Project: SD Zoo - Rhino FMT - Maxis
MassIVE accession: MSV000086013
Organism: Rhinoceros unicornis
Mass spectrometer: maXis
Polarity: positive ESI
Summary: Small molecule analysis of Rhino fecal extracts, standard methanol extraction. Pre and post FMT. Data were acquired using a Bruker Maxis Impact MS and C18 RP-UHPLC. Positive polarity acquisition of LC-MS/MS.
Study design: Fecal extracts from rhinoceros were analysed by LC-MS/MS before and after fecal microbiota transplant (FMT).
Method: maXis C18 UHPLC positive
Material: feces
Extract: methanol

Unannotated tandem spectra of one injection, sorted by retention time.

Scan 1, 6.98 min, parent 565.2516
m/z,intensity
137.0639,10
181.0843,18
195.0999,9
197.0769,11
223.0956,14
237.1114,13
279.1600,10
477.2267,13
493.2588,10
505.2315,12
506.2342,25
523.2727,11
537.2607,21
538.2531,16
550.2307,11
563.2401,10
563.3627,18
565.2510,1000

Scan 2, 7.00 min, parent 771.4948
m/z,intensity
123.0430,8
139.0752,5
177.0885,5
209.0816,6
223.0959,5
237.1121,6
295.1596,7
769.4332,7
771.4954,1000

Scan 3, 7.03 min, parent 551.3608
m/z,intensity
109.0691,8
123.0434,17
123.1199,9
125.0974,8
165.0907,8
181.0866,12
197.0816,8
223.0980,12
295.1541,8
321.2072,11
453.2762,12
465.2530,13
509.2717,10
522.2318,28
523.2369,18
523.2986,8
549.3540,15
551.3591,1000

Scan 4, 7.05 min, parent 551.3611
m/z,intensity
123.0414,16
181.0857,20
237.1121,21
239.0907,15
285.1372,12
291.1566,12
339.2239,23
345.2426,31
357.2396,14
365.1947,12
415.1890,14
461.2548,11
509.2548,20
522.2310,36
523.2822,11
549.3116,12
549.3871,22
551.3617,1000

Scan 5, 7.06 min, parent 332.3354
m/z,intensity
91.0556,755
92.0602,48
131.0100,34
161.1334,42
240.2715,1000
241.2726,86
332.3351,928

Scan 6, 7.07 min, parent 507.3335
m/z,intensity
95.0878,21
97.0663,16
117.0717,16
123.0423,25
132.9899,17
135.1216,17
155.0724,26
209.0786,32
237.1087,16
249.1221,23
277.1457,21
287.1472,17
323.1525,21
339.2273,29
381.1881,19
505.3255,17
505.3542,27
507.3348,1000

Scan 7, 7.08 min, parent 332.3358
m/z,intensity
91.0562,561
240.2721,1000
241.2747,180
332.3352,931

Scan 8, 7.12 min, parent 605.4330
m/z,intensity
123.0461,64
147.1175,42
177.0955,59
183.1265,35
251.1274,35
284.2711,36
285.1303,44
309.1352,52
311.1576,38
321.2450,61
341.1591,42
343.2272,40
602.3747,53
602.8677,100
603.3002,45
603.3453,56
603.3739,67
605.4294,1000

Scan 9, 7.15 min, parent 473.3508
m/z,intensity
121.1041,37
123.0445,96
123.0811,73
133.1074,35
137.0604,52
137.0975,33
142.0878,100
154.0872,78
181.0912,50
209.0803,104
253.1084,33
291.2054,33
343.2248,33
355.2217,43
357.2307,39
373.2252,34
471.3485,37
473.3492,1000

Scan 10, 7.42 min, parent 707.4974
m/z,intensity
123.0430,37
197.0826,29
223.0980,36
295.1516,20
343.2205,27
399.2421,20
425.2205,25
704.4214,19
705.3959,19
705.4280,22
705.5118,29
707.4998,1000

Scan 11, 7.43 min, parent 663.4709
m/z,intensity
197.0793,14
661.3363,17
661.4565,50
663.4724,1000

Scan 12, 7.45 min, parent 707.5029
m/z,intensity
211.0956,105
223.0961,47
271.1192,64
293.1724,43
295.1636,43
311.1901,46
353.1599,48
385.1884,44
705.4090,71
705.4550,56
705.4974,67
707.4980,1000
